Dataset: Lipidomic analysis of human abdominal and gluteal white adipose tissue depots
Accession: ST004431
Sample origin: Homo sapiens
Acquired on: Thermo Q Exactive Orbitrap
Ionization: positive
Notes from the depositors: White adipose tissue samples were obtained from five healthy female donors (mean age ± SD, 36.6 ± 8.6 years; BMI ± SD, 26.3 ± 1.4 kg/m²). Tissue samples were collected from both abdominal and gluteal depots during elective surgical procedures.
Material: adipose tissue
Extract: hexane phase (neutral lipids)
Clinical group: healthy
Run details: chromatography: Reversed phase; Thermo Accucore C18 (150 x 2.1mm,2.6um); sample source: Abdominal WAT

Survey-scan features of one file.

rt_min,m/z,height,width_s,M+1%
24.17,977.8515,7.7e5,19,65
24.17,943.7484,5.9e5,16,74
24.17,952.8903,4.9e5,13,-
24.17,378.2492,4.6e5,228,-
24.17,552.5080,3.0e5,11,-
24.17,1059.8546,3.0e5,35,-
24.17,768.7081,2.7e5,322,-
24.17,896.7717,2.5e5,151,-
24.17,1008.8976,2.5e5,13,-
24.17,640.5872,2.3e5,575,-
24.17,915.8583,2.3e5,11,-
24.17,528.4272,1.7e5,32,-
24.17,313.3662,1.7e5,45,-
24.21,1017.8824,6.6e5,21,71
24.21,924.8054,4.2e5,29,-
24.21,1133.9678,2.5e5,16,-
24.21,1040.9969,2.4e5,32,-
24.21,483.4097,1.9e5,575,-
24.21,300.2174,1.9e5,29,-
24.21,576.5083,1.2e5,16,-
24.26,1183.0597,6.0e5,32,73
24.26,841.7632,5.0e5,16,56
24.26,792.7092,3.5e5,317,-
24.26,593.5506,2.8e5,18,-
24.26,1067.0119,2.4e5,21,92
24.26,728.5170,2.1e5,48,-
24.26,393.2904,2.0e5,85,-
24.26,432.3328,1.6e5,37,-
24.30,847.8128,1.3e6,13,58
24.30,916.7919,2.3e5,59,-
24.34,942.8862,1.5e6,21,77
24.34,941.7957,1.1e6,13,60
24.34,794.7244,6.8e5,375,-
24.34,968.9025,6.7e5,16,72
24.34,864.7656,2.4e5,511,-
24.34,834.7569,2.3e5,229,-
24.34,293.1963,1.8e5,29,-
24.34,504.3903,1.8e5,45,-
24.34,826.7769,1.7e5,45,-
24.39,993.8104,3.4e5,24,-
24.39,1039.9459,2.1e5,27,-
24.43,897.7888,1.6e6,16,-
24.43,898.7894,1.4e6,32,-
24.43,876.8373,3.7e5,19,-
24.43,1188.0150,2.0e5,27,-
24.43,592.5413,2.0e5,13,-
24.43,545.4618,1.5e5,488,-
24.43,753.6439,1.4e5,27,-
24.48,1157.0424,1.5e6,35,78
24.48,878.8559,8.5e5,16,55
24.48,961.0286,4.5e5,19,70
24.48,857.7554,3.2e5,336,55
24.48,1169.8152,2.0e5,13,-
24.48,269.2481,1.9e5,514,-
24.48,505.8635,1.5e5,16,-
24.52,1033.8390,1.1e6,21,77
24.52,1161.9991,5.2e5,29,82
24.52,862.7875,4.9e5,290,-
24.52,904.8712,3.9e5,13,61
24.52,1101.8295,3.7e5,19,64
24.52,1032.9545,3.5e5,19,62
24.52,1050.8268,3.3e5,19,70
24.52,344.2282,1.6e5,24,-
24.57,990.9298,1.1e6,21,-
24.57,960.9782,8.2e5,21,71
24.57,661.6134,5.2e5,21,-
24.57,1105.0078,4.0e5,24,69
24.57,1023.8112,4.0e5,16,-
24.57,770.8504,1.6e5,43,-
24.57,700.2548,1.3e5,19,-
24.61,516.4273,9.7e5,585,36
24.61,821.7959,6.7e5,16,65
24.61,1003.9388,4.0e5,19,-
24.61,439.3832,1.7e5,506,-
24.61,252.1890,1.4e5,35,-
24.66,970.9164,1.5e6,16,66
24.66,1007.8382,1.1e6,13,-
24.66,949.8564,6.3e5,16,83
24.66,1005.8844,6.0e5,19,73
24.66,921.8266,4.6e5,16,73
24.66,915.7788,4.0e5,11,-
24.66,1026.9400,3.3e5,24,71
24.66,975.8718,3.0e5,19,-
24.66,859.7553,2.9e5,13,-
24.66,584.4744,2.0e5,514,-
24.66,425.2154,1.4e5,13,-
24.70,1131.0257,9.0e5,48,80
24.70,852.8408,4.9e5,13,69
24.70,544.4585,3.9e5,519,-
24.70,585.5298,1.9e5,514,-
24.70,401.2176,1.5e5,24,-
24.75,1135.9805,3.5e5,37,84
24.75,354.2855,2.3e5,562,-
24.75,337.2741,2.1e5,251,-
24.75,364.3425,1.5e5,24,-
24.75,527.4357,1.5e5,24,-
24.75,268.2123,1.3e5,40,-
24.79,934.9598,1.1e6,16,65
24.79,934.7552,6.1e5,13,-
24.79,1075.8078,5.1e5,16,73
